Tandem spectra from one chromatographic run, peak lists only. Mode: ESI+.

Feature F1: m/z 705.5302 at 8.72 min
705.530 100
365.145 18
703.509 8
670.474 7
702.542 4
670.967 4
366.150 4
702.506 3
671.483 2
337.112 2
226.958 2
649.339 1

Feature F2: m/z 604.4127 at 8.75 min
604.414 100
365.146 11
601.470 10
601.422 7
602.473 6
337.112 5
101.062 3
261.117 3
366.156 3
601.878 3
602.911 3

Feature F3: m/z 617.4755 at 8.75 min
617.476 100
540.019 11
615.456 6
478.003 6
558.035 3
614.487 2
476.009 2
456.003 2
614.422 2
415.976 2
331.963 2
413.990 2
393.988 2
457.996 1
557.991 1
317.181 1
615.915 1
87.048 1
289.950 1
353.968 1
309.965 1
337.114 1
351.964 1
615.297 1

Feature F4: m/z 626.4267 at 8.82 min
626.429 100
623.050 23
603.423 5
624.045 5
603.928 5
541.026 3
623.415 3
623.373 2
623.748 2
604.427 2
624.480 1
623.879 1
622.047 1
624.428 1
623.944 1
337.112 1
457.008 1
622.932 1
505.352 1
479.009 1
540.017 1
624.361 1
574.399 1
574.919 1
87.046 1
359.213 1

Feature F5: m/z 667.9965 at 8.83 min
389.259 100
117.095 82
447.309 73
621.436 68
175.137 62
664.459 59
563.397 57
331.217 50
665.461 50
666.496 48
505.351 47
365.152 45
665.418 45
665.522 42
407.217 41
186.128 37
233.179 35
390.263 34
157.129 30
325.208 30
666.441 29
313.208 28

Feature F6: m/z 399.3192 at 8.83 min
399.320 100
397.340 33
337.116 5

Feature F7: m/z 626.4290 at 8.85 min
626.428 100
623.049 40
624.052 14
603.427 6
623.431 4
623.363 4
541.027 4
624.430 4
603.926 3
337.117 3
623.883 3
624.377 3
623.757 3
604.431 2
623.923 2
477.000 2
437.347 2
622.046 2
623.305 2
542.010 2
479.013 2
624.745 2
559.383 1
622.738 1

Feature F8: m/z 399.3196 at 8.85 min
399.319 100
397.339 34
163.078 4
337.110 3

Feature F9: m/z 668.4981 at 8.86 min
117.095 100
666.762 98
407.215 76
563.389 76
665.496 76
447.309 72
175.138 68
389.262 65
505.349 54
621.430 43
365.144 42
186.130 41
459.335 41
157.108 40
313.208 38
331.217 37
666.447 33
325.206 32
366.151 31
666.490 29
233.183 29
617.318 25

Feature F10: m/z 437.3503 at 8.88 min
437.353 100
435.334 4
435.288 4
187.152 4
419.336 4
184.896 4
123.119 3

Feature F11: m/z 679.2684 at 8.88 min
365.146 100
337.113 50
366.150 27
677.462 17
338.119 11
675.961 6
676.462 5
676.396 4
339.124 3

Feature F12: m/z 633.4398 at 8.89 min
633.437 100
631.437 30
631.935 20
631.372 13
630.431 9
226.959 8
101.063 6
630.478 4
630.919 4
597.428 3
337.113 3
390.873 3
631.861 2
158.970 2
631.590 2
608.386 2

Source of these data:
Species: Homo sapiens
Mass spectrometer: impact
Extract: methanol-water (1:1)
Material: feces
Clinical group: healthy
Method: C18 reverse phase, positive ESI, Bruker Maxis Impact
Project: SEED Grants - - Fecal
Repository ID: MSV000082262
